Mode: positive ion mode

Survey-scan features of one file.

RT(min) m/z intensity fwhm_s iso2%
15.61 406.324 3.9e1 4 -
15.62 497.471 1.3e2 17 -
15.62 481.445 1.1e2 18 -
15.62 454.359 1.0e2 8 -
15.62 474.385 6.0e1 5 -
15.62 655.566 5.6e1 8 -
15.62 273.163 4.4e1 4 -
15.62 156.994 3.4e1 6 -
15.63 470.457 1.3e2 18 -
15.63 533.471 1.2e2 38 -
15.63 467.414 9.5e1 3 -
15.63 702.518 9.5e1 9 -
15.63 595.573 8.5e1 16 -
15.63 380.316 6.8e1 5 -
15.63 394.333 6.4e1 8 -
15.63 514.411 6.2e1 6 -
15.63 446.335 6.1e1 5 -
15.63 486.488 5.7e1 8 -
15.63 696.613 5.4e1 7 -
15.63 460.375 5.4e1 4 -
15.63 712.625 5.1e1 6 -
15.63 569.459 5.0e1 5 -
15.63 680.680 4.4e1 5 -
15.63 625.520 3.7e1 5 -
15.63 583.475 3.6e1 4 -
15.63 102.088 3.6e1 12 -
15.63 667.652 3.4e1 4 -
15.64 410.346 1.2e2 16 -
15.64 664.644 9.4e1 12 -
15.64 485.380 8.1e1 4 -
15.64 676.653 6.5e1 3 -
15.64 384.339 6.2e1 22 -
15.64 407.331 4.8e1 6 -
15.64 415.297 4.8e1 10 -
15.64 689.636 3.3e1 5 -
15.64 438.383 1.3e2 37 -
15.64 616.449 6.8e1 9 -
15.64 528.535 6.2e1 19 -
15.64 291.248 5.5e1 20 -
15.64 500.398 5.4e1 10 -
15.64 434.358 5.2e1 13 -
15.64 377.302 4.9e1 6 -
15.65 582.581 1.2e2 4 -
15.65 610.610 1.1e2 5 -
15.65 636.622 1.1e2 11 -
15.65 543.445 9.0e1 11 -
15.65 462.392 7.9e1 11 -
15.65 500.505 6.7e1 18 -
15.65 514.515 6.6e1 12 -
15.65 475.387 6.3e1 7 -
15.65 668.605 6.2e1 5 -
15.65 569.568 6.0e1 8 -
15.65 419.323 4.7e1 7 -
15.65 542.551 4.5e1 4 -
15.65 577.375 3.5e1 6 -
15.66 338.336 1.4e2 14 -
15.66 584.493 1.2e2 4 -
15.66 488.404 8.4e1 28 -
15.66 459.339 7.1e1 10 -
15.66 447.352 7.0e1 9 -
15.66 610.503 5.5e1 3 -
15.66 624.506 3.9e1 4 -
15.67 702.506 8.9e1 3 -
15.67 647.599 7.9e1 13 -
15.67 540.429 7.3e1 14 -
15.67 623.614 7.1e1 3 -
15.67 443.332 6.8e1 3 -
15.67 422.355 6.6e1 11 -
15.67 408.353 6.0e1 8 -
15.67 474.393 5.8e1 13 -
15.67 142.992 5.7e1 22 -
15.67 673.617 5.2e1 7 -
15.67 489.318 5.0e1 8 -
15.67 429.308 4.7e1 8 -
15.68 581.565 9.6e1 16 -
15.68 633.595 7.7e1 23 -
15.68 658.606 7.7e1 2 -
15.68 556.562 5.7e1 4 -
15.68 619.423 4.4e1 9 -
15.69 617.564 7.6e1 11 -
15.69 477.397 6.9e1 4 -
15.69 514.430 5.5e1 3 -
15.69 657.586 5.3e1 3 -
15.69 682.619 5.0e1 4 -
15.69 569.466 4.6e1 3 -
15.69 453.775 4.4e1 3 -
15.69 339.338 4.0e1 7 -
15.69 598.506 1.1e2 13 -
15.69 744.547 3.9e1 5 -
15.70 630.568 1.1e2 12 -
15.70 467.422 8.7e1 5 -
15.70 645.596 6.4e1 10 -
15.70 406.333 4.5e1 7 -
15.71 519.452 1.2e2 20 -
15.71 650.622 1.0e2 5 -
15.71 502.423 9.4e1 51 -
15.71 557.458 9.1e1 5 -
15.71 545.468 8.3e1 4 -
15.71 703.527 5.8e1 7 -
15.71 426.390 5.7e1 13 -
